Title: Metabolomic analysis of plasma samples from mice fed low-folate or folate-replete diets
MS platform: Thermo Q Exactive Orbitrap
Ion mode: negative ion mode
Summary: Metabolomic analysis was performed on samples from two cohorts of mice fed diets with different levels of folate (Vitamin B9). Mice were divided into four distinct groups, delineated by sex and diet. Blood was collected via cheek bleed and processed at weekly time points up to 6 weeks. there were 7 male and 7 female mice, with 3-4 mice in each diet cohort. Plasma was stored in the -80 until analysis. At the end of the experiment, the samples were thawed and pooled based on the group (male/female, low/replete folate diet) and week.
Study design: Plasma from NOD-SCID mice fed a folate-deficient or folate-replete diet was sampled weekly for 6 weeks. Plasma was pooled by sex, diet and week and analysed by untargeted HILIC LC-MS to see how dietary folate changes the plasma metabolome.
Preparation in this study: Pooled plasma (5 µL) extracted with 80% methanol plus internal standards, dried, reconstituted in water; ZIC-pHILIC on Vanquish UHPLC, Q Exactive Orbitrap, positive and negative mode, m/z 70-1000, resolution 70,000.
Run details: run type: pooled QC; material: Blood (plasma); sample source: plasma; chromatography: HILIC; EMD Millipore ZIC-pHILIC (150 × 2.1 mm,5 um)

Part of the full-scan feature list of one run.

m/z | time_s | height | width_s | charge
164.003 | 589 | 4.5e4 | 5 | -
284.991 | 589 | 4.4e4 | 9 | -
145.992 | 589 | 4.1e4 | 8 | -
159.993 | 589 | 3.8e4 | 6 | -
170.083 | 589 | 3.7e4 | 64 | -
340.068 | 590 | 1.2e5 | 11 | -
189.041 | 590 | 8.1e4 | 18 | -
219.993 | 590 | 5.4e4 | 11 | -
113.061 | 590 | 4.2e4 | 72 | -
162.077 | 590 | 3.8e4 | 9 | -
235.954 | 590 | 3.5e4 | 31 | -
139.007 | 591 | 3.7e5 | 54 | -
382.101 | 591 | 2.5e5 | 8 | 1
301.114 | 591 | 1.8e5 | 7 | -
329.125 | 591 | 8.1e4 | 67 | -
146.040 | 591 | 7.8e4 | 6 | -
293.043 | 591 | 6.9e4 | 9 | -
260.078 | 591 | 6.4e4 | 8 | -
273.071 | 591 | 6.0e4 | 7 | -
183.103 | 591 | 4.1e4 | 69 | -
295.094 | 591 | 3.7e4 | 8 | -
302.056 | 591 | 3.6e4 | 9 | -
342.140 | 591 | 3.5e4 | 11 | -
266.067 | 592 | 1.2e5 | 9 | -
194.906 | 592 | 1.2e5 | 70 | -
488.163 | 592 | 7.8e4 | 9 | -
208.021 | 592 | 5.3e4 | 12 | -
136.992 | 592 | 4.5e4 | 67 | -
483.139 | 592 | 4.2e4 | 8 | -
299.057 | 592 | 4.1e4 | 7 | -
168.028 | 593 | 3.1e5 | 13 | -
107.067 | 593 | 1.9e5 | 9 | -
321.096 | 593 | 1.6e5 | 9 | -
397.990 | 593 | 1.1e5 | 13 | -
315.082 | 593 | 1.1e5 | 9 | -
191.057 | 593 | 1.0e5 | 33 | -
326.026 | 593 | 5.6e4 | 12 | -
200.057 | 593 | 5.1e4 | 15 | -
494.176 | 593 | 4.7e4 | 9 | -
365.059 | 593 | 4.4e4 | 6 | -
184.002 | 593 | 4.1e4 | 8 | -
181.087 | 593 | 3.9e4 | 19 | -
151.057 | 595 | 4.1e5 | 11 | -
214.833 | 595 | 2.6e5 | 104 | -
299.104 | 595 | 1.1e5 | 11 | -
131.078 | 595 | 8.5e4 | 9 | -
133.046 | 595 | 7.4e4 | 8 | -
327.109 | 595 | 6.1e4 | 9 | -
321.142 | 595 | 6.0e4 | 8 | -
343.078 | 595 | 5.6e4 | 9 | -
257.126 | 595 | 5.3e4 | 8 | -
343.124 | 596 | 4.0e5 | 9 | 1
102.056 | 596 | 3.4e5 | 12 | -
157.062 | 596 | 1.2e5 | 12 | -
175.086 | 596 | 1.1e5 | 11 | -
129.033 | 596 | 1.0e5 | 9 | -
404.003 | 596 | 8.6e4 | 13 | -
320.012 | 596 | 8.4e4 | 11 | -
151.063 | 596 | 5.3e4 | 9 | -
518.163 | 596 | 4.2e4 | 7 | -
337.062 | 596 | 4.2e4 | 9 | -
327.156 | 596 | 4.2e4 | 7 | -
214.035 | 596 | 4.1e4 | 13 | -
349.138 | 597 | 3.1e5 | 9 | -
365.106 | 597 | 2.2e5 | 9 | -
385.177 | 597 | 1.9e5 | 12 | -
371.120 | 597 | 1.7e5 | 11 | -
321.086 | 597 | 1.4e5 | 13 | -
516.206 | 597 | 1.2e5 | 12 | -
132.080 | 597 | 1.1e5 | 8 | -
212.045 | 597 | 8.3e4 | 13 | -
269.076 | 597 | 7.2e4 | 8 | -
387.141 | 597 | 6.4e4 | 9 | -
152.067 | 597 | 6.2e4 | 7 | -
182.059 | 597 | 5.2e4 | 15 | -
562.185 | 597 | 5.1e4 | 6 | -
348.055 | 598 | 3.8e5 | 12 | 1
306.077 | 598 | 2.5e5 | 39 | -
177.041 | 598 | 2.1e5 | 15 | -
393.149 | 598 | 1.2e5 | 11 | -
568.246 | 598 | 9.2e4 | 8 | -
354.153 | 598 | 5.1e4 | 13 | -
582.256 | 598 | 4.4e4 | 8 | -
203.068 | 598 | 4.3e4 | 9 | -
178.060 | 598 | 4.3e4 | 9 | -
207.051 | 598 | 4.1e4 | 39 | -
381.080 | 598 | 4.0e4 | 11 | -
452.028 | 598 | 3.6e4 | 6 | -
187.098 | 598 | 3.6e4 | 32 | -
236.063 | 599 | 1.9e5 | 14 | -
426.032 | 599 | 9.9e4 | 13 | -
185.057 | 599 | 8.9e4 | 12 | -
230.046 | 599 | 6.2e4 | 13 | -
408.021 | 599 | 6.2e4 | 13 | -
356.040 | 599 | 5.8e4 | 12 | -
268.050 | 599 | 4.0e4 | 13 | -
214.069 | 599 | 3.9e4 | 11 | -
305.087 | 599 | 3.8e4 | 8 | -
252.019 | 599 | 3.8e4 | 16 | -
415.131 | 600 | 4.8e4 | 6 | -
386.181 | 600 | 4.0e4 | 16 | -
252.037 | 600 | 3.8e4 | 14 | -
283.105 | 602 | 2.7e5 | 12 | 1
300.050 | 602 | 2.4e5 | 12 | -
187.025 | 602 | 7.8e4 | 12 | -
357.140 | 602 | 7.5e4 | 6 | -
379.122 | 602 | 6.4e4 | 8 | -
155.035 | 602 | 6.4e4 | 13 | -
302.035 | 602 | 6.0e4 | 9 | -
309.081 | 602 | 5.9e4 | 37 | -
186.041 | 602 | 5.6e4 | 15 | -
363.133 | 602 | 4.9e4 | 16 | -
307.081 | 602 | 3.6e4 | 37 | -
334.119 | 603 | 1.2e5 | 8 | -
242.997 | 603 | 8.3e4 | 22 | -
148.034 | 603 | 6.4e4 | 9 | -
329.109 | 603 | 5.8e4 | 5 | -
182.044 | 604 | 1.6e5 | 11 | -
218.068 | 604 | 5.9e4 | 18 | -
356.101 | 604 | 4.7e4 | 8 | -
474.147 | 604 | 4.2e4 | 8 | -
251.004 | 604 | 3.6e4 | 12 | -
115.040 | 605 | 4.4e5 | 13 | 1
136.038 | 605 | 3.0e5 | 12 | -
297.071 | 605 | 1.7e5 | 8 | -
133.028 | 605 | 1.6e5 | 9 | -
292.061 | 605 | 1.5e5 | 7 | -
119.030 | 605 | 1.1e5 | 11 | -
115.004 | 605 | 1.1e5 | 19 | -
139.045 | 605 | 9.3e4 | 11 | -
194.005 | 605 | 4.9e4 | 7 | -
222.036 | 605 | 4.2e4 | 7 | -
174.997 | 605 | 3.7e4 | 8 | -
159.023 | 606 | 4.0e5 | 9 | -
92.048 | 606 | 3.2e5 | 12 | -
119.017 | 606 | 1.8e5 | 11 | -
388.984 | 606 | 1.7e5 | 9 | 1
154.013 | 606 | 1.6e5 | 9 | -
199.016 | 606 | 8.7e4 | 11 | -
320.092 | 606 | 3.9e4 | 6 | -
142.051 | 608 | 2.0e5 | 15 | -
136.044 | 608 | 1.5e5 | 11 | -
479.158 | 608 | 9.5e4 | 9 | -
383.974 | 608 | 6.4e4 | 9 | -
163.025 | 608 | 5.9e4 | 26 | -
624.148 | 608 | 5.5e4 | 24 | -
331.037 | 608 | 5.5e4 | 8 | -
466.961 | 608 | 4.3e4 | 9 | -
192.998 | 608 | 4.1e4 | 6 | -
243.063 | 608 | 4.0e4 | 8 | -
156.031 | 609 | 9.2e4 | 21 | -
311.007 | 609 | 5.8e4 | 11 | -
241.095 | 609 | 5.2e4 | 13 | -
240.001 | 609 | 4.9e4 | 14 | -
212.963 | 610 | 1.4e5 | 9 | -
192.989 | 610 | 1.2e5 | 9 | -
264.041 | 610 | 6.3e4 | 9 | -
241.005 | 610 | 5.4e4 | 7 | -
221.067 | 610 | 4.0e4 | 39 | -
74.025 | 610 | 4.0e4 | 32 | -
343.021 | 610 | 3.9e4 | 6 | -
422.950 | 610 | 3.9e4 | 8 | -
334.948 | 610 | 3.7e4 | 6 | -
326.962 | 611 | 3.1e5 | 9 | 1
229.012 | 611 | 2.7e5 | 9 | -
248.984 | 611 | 2.5e5 | 8 | -
254.035 | 611 | 1.2e5 | 9 | -
274.971 | 611 | 6.6e4 | 7 | -
423.092 | 612 | 1.6e5 | 8 | -
410.896 | 612 | 1.4e5 | 9 | -
404.939 | 612 | 8.3e4 | 9 | -
154.999 | 612 | 7.8e4 | 9 | -
184.939 | 612 | 7.4e4 | 6 | -
262.926 | 612 | 5.6e4 | 8 | -
102.957 | 612 | 5.4e4 | 12 | -
202.036 | 612 | 4.8e4 | 11 | -
194.013 | 612 | 4.5e4 | 7 | -
278.053 | 612 | 4.1e4 | 12 | -
335.063 | 612 | 4.0e4 | 17 | -
343.996 | 612 | 3.9e4 | 9 | -
322.893 | 612 | 3.7e4 | 5 | -
237.929 | 613 | 3.5e5 | 9 | 1
332.918 | 613 | 2.9e5 | 9 | -
218.919 | 613 | 2.8e5 | 9 | -
374.875 | 613 | 2.1e5 | 9 | 1
140.942 | 613 | 2.1e5 | 8 | -
238.927 | 613 | 2.0e5 | 9 | -
297.896 | 613 | 2.0e5 | 9 | -
78.959 | 613 | 2.0e5 | 15 | -
392.885 | 613 | 1.9e5 | 9 | 1
298.894 | 613 | 1.4e5 | 8 | -
159.952 | 613 | 1.2e5 | 11 | -
315.907 | 613 | 1.0e5 | 9 | -
268.087 | 613 | 9.5e4 | 11 | 1
204.914 | 613 | 8.9e4 | 30 | -
222.924 | 613 | 8.5e4 | 6 | -
254.940 | 613 | 8.0e4 | 9 | -
160.950 | 613 | 7.9e4 | 9 | -
180.935 | 613 | 6.6e4 | 11 | -
316.904 | 613 | 6.6e4 | 8 | -
162.957 | 613 | 5.4e4 | 7 | -
488.873 | 613 | 5.4e4 | 8 | -
333.917 | 613 | 5.0e4 | 8 | -
261.039 | 613 | 4.6e4 | 11 | -
470.862 | 613 | 4.4e4 | 9 | -
256.071 | 613 | 3.8e4 | 8 | -
208.922 | 615 | 5.5e4 | 12 | -
340.904 | 615 | 5.0e4 | 11 | -
142.949 | 615 | 5.0e4 | 12 | -
400.051 | 615 | 4.4e4 | 8 | -
277.057 | 616 | 7.4e4 | 19 | -
176.057 | 616 | 4.5e4 | 9 | -
378.069 | 616 | 4.2e4 | 6 | -
116.960 | 616 | 4.2e4 | 73 | -
316.982 | 616 | 3.6e4 | 9 | -
164.057 | 617 | 2.3e5 | 17 | -
194.026 | 617 | 3.5e4 | 13 | -
296.087 | 618 | 3.6e5 | 12 | -
190.019 | 618 | 1.6e5 | 18 | -
256.094 | 618 | 9.6e4 | 11 | -
312.061 | 618 | 3.6e4 | 9 | -
203.835 | 619 | 2.4e5 | 110 | -
166.015 | 619 | 2.2e5 | 9 | -
122.025 | 619 | 1.2e5 | 11 | -
363.984 | 619 | 5.8e4 | 13 | -
115.044 | 619 | 4.0e4 | 13 | -
648.202 | 619 | 3.7e4 | 13 | -
253.033 | 619 | 3.6e4 | 9 | -
203.068 | 621 | 2.6e5 | 11 | -
112.041 | 621 | 2.2e5 | 19 | -
185.057 | 621 | 2.2e5 | 11 | -
210.029 | 621 | 1.8e5 | 11 | -
133.015 | 621 | 1.2e5 | 11 | -
357.105 | 621 | 1.2e5 | 12 | -
232.011 | 621 | 1.1e5 | 11 | -
318.069 | 621 | 8.4e4 | 11 | -
141.067 | 621 | 5.7e4 | 11 | -
411.091 | 621 | 5.1e4 | 24 | -
258.921 | 622 | 2.7e5 | 46 | -
174.955 | 622 | 2.0e5 | 24 | -
225.050 | 622 | 8.6e4 | 9 | -
297.091 | 622 | 3.9e4 | 9 | -
340.051 | 622 | 3.5e4 | 7 | -
173.958 | 623 | 3.3e5 | 24 | 1
193.036 | 623 | 3.2e5 | 12 | 1
286.913 | 623 | 1.3e5 | 20 | -
328.982 | 623 | 7.8e4 | 11 | -
103.004 | 623 | 6.7e4 | 11 | -
325.114 | 623 | 6.6e4 | 8 | -
288.910 | 623 | 5.7e4 | 18 | -
243.099 | 623 | 5.7e4 | 9 | -
467.142 | 623 | 4.9e4 | 15 | -
175.025 | 624 | 4.0e5 | 10 | 1
292.892 | 624 | 2.6e5 | 20 | -
251.004 | 624 | 1.4e5 | 11 | -
234.922 | 624 | 9.2e4 | 20 | -
335.903 | 624 | 6.1e4 | 37 | -
370.870 | 624 | 4.9e4 | 20 | -
313.932 | 624 | 4.4e4 | 21 | -
250.008 | 624 | 3.9e4 | 11 | -
222.008 | 625 | 1.8e5 | 11 | -
73.030 | 625 | 1.7e5 | 25 | -
155.947 | 625 | 1.6e5 | 23 | 1
233.925 | 625 | 1.3e5 | 23 | -
258.039 | 625 | 6.2e4 | 12 | -
168.991 | 625 | 5.6e4 | 10 | -
140.979 | 625 | 5.3e4 | 32 | -
180.959 | 625 | 5.3e4 | 24 | -
74.994 | 625 | 4.2e4 | 58 | -
398.973 | 625 | 4.2e4 | 8 | -
157.015 | 625 | 3.8e4 | 26 | -
244.906 | 625 | 3.7e4 | 24 | -
140.966 | 625 | 3.6e4 | 34 | -
205.833 | 627 | 2.6e5 | 112 | -
310.903 | 627 | 1.5e5 | 20 | -
293.892 | 627 | 5.5e4 | 18 | -
198.955 | 628 | 1.8e5 | 77 | -
276.932 | 628 | 1.0e5 | 45 | -
260.024 | 628 | 7.2e4 | 14 | -
234.933 | 628 | 3.8e4 | 26 | -
336.899 | 629 | 2.0e5 | 40 | 1
122.968 | 629 | 8.7e4 | 40 | -
280.904 | 629 | 7.0e4 | 33 | -
222.916 | 629 | 5.1e4 | 29 | -
206.950 | 629 | 3.5e4 | 30 | -
95.980 | 630 | 2.5e5 | 464 | -
179.057 | 630 | 1.6e5 | 11 | -
156.944 | 630 | 1.3e5 | 26 | -
298.914 | 630 | 1.2e5 | 29 | -
134.973 | 630 | 8.7e4 | 30 | -
206.047 | 630 | 7.0e4 | 42 | -
257.925 | 630 | 6.9e4 | 40 | -
156.955 | 630 | 6.1e4 | 21 | -
320.896 | 630 | 5.9e4 | 27 | -
197.958 | 630 | 5.8e4 | 47 | -
406.903 | 630 | 5.3e4 | 33 | -
220.937 | 630 | 5.2e4 | 38 | -
94.978 | 630 | 3.8e4 | 92 | -
380.863 | 630 | 3.6e4 | 19 | -
220.808 | 630 | 3.6e4 | 14 | -
311.902 | 630 | 3.5e4 | 18 | -
80.965 | 631 | 3.0e5 | 31 | -
85.030 | 631 | 2.4e5 | 25 | -
442.963 | 631 | 2.3e5 | 14 | 1
162.961 | 631 | 1.4e5 | 24 | -
194.940 | 631 | 1.4e5 | 29 | -
228.932 | 631 | 9.3e4 | 23 | -
389.986 | 631 | 8.7e4 | 18 | -
520.941 | 631 | 6.7e4 | 14 | 1
294.766 | 631 | 5.0e4 | 67 | -
94.984 | 631 | 4.3e4 | 21 | -
111.009 | 633 | 3.2e5 | 13 | 1
390.982 | 633 | 3.1e5 | 17 | 1
99.009 | 633 | 2.4e5 | 24 | -
358.881 | 633 | 9.9e4 | 21 | -
83.014 | 633 | 9.5e4 | 18 | -
188.940 | 633 | 8.3e4 | 33 | -
468.960 | 633 | 7.7e4 | 17 | 1
364.986 | 633 | 5.9e4 | 15 | -
259.921 | 633 | 5.8e4 | 32 | -
408.993 | 633 | 4.9e4 | 15 | -
130.999 | 633 | 4.8e4 | 12 | -
460.974 | 633 | 4.5e4 | 17 | -
328.926 | 633 | 4.5e4 | 32 | -
396.866 | 633 | 4.2e4 | 43 | -
134.961 | 633 | 3.9e4 | 40 | -
294.889 | 633 | 3.9e4 | 17 | -
172.026 | 633 | 3.6e4 | 25 | -
209.031 | 634 | 4.1e5 | 14 | 1
253.050 | 634 | 1.5e5 | 10 | -
307.152 | 634 | 1.2e5 | 12 | -
282.108 | 634 | 9.7e4 | 12 | -
284.975 | 634 | 9.1e4 | 15 | -
188.987 | 634 | 6.8e4 | 12 | -
294.994 | 634 | 6.4e4 | 19 | -
313.005 | 634 | 4.5e4 | 19 | -
275.032 | 634 | 3.7e4 | 12 | -
231.052 | 635 | 8.2e4 | 11 | -
262.995 | 635 | 3.5e4 | 12 | -
260.126 | 636 | 3.7e5 | 12 | 1
152.981 | 636 | 7.5e4 | 18 | -
255.060 | 636 | 6.3e4 | 11 | -
160.026 | 636 | 3.6e4 | 14 | -
233.078 | 637 | 2.9e5 | 12 | -
207.831 | 637 | 1.1e5 | 108 | -
145.008 | 637 | 6.1e4 | 11 | -
396.958 | 638 | 1.8e5 | 11 | 1
120.013 | 638 | 1.4e5 | 13 | -
300.992 | 638 | 7.3e4 | 12 | -
292.768 | 638 | 4.1e4 | 52 | -
243.024 | 640 | 3.8e5 | 14 | -
260.999 | 640 | 3.5e5 | 13 | 1
140.012 | 640 | 2.6e5 | 14 | -
269.013 | 640 | 1.4e5 | 11 | -
265.006 | 640 | 1.0e5 | 12 | -
343.981 | 640 | 8.8e4 | 11 | -
124.020 | 640 | 7.2e4 | 13 | -
474.935 | 640 | 5.3e4 | 11 | -
313.019 | 641 | 9.5e4 | 7 | -
332.993 | 641 | 6.3e4 | 7 | -
151.985 | 641 | 4.9e4 | 14 | -
318.980 | 641 | 3.6e4 | 8 | -
150.031 | 642 | 3.7e5 | 11 | -
166.997 | 642 | 3.7e5 | 8 | 1
344.977 | 642 | 3.2e5 | 11 | 1
105.038 | 642 | 1.4e5 | 11 | -
206.989 | 642 | 1.3e5 | 9 | -
296.123 | 642 | 9.4e4 | 8 | -
326.966 | 642 | 7.6e4 | 9 | -
266.999 | 642 | 5.2e4 | 8 | -
182.971 | 642 | 5.1e4 | 6 | -
249.027 | 642 | 5.1e4 | 14 | -
503.163 | 642 | 4.7e4 | 13 | -
272.961 | 642 | 4.4e4 | 8 | -
244.911 | 642 | 4.0e4 | 12 | -
233.947 | 642 | 3.8e4 | 8 | -
78.959 | 644 | 2.1e5 | 5 | -
422.954 | 644 | 1.1e5 | 11 | -
242.913 | 644 | 8.4e4 | 9 | -
286.956 | 644 | 5.6e4 | 6 | -
404.944 | 644 | 3.8e4 | 8 | -
274.141 | 646 | 4.3e5 | 11 | 1
260.089 | 646 | 1.6e5 | 9 | -
264.974 | 646 | 8.2e4 | 6 | -
286.014 | 646 | 4.9e4 | 8 | -
224.916 | 646 | 4.3e4 | 6 | -
372.972 | 647 | 1.5e5 | 6 | -
239.035 | 647 | 1.2e5 | 9 | -
390.870 | 647 | 1.2e5 | 5 | -
201.052 | 647 | 9.0e4 | 9 | -
196.929 | 647 | 8.0e4 | 8 | -
450.949 | 647 | 7.2e4 | 5 | -
372.859 | 647 | 7.0e4 | 5 | -
335.063 | 647 | 6.9e4 | 11 | -
158.944 | 647 | 6.5e4 | 7 | -
260.893 | 647 | 5.0e4 | 8 | -
219.063 | 647 | 4.2e4 | 8 | -
217.120 | 647 | 4.0e4 | 7 | -
238.911 | 647 | 3.9e4 | 6 | -
356.899 | 647 | 3.9e4 | 8 | -
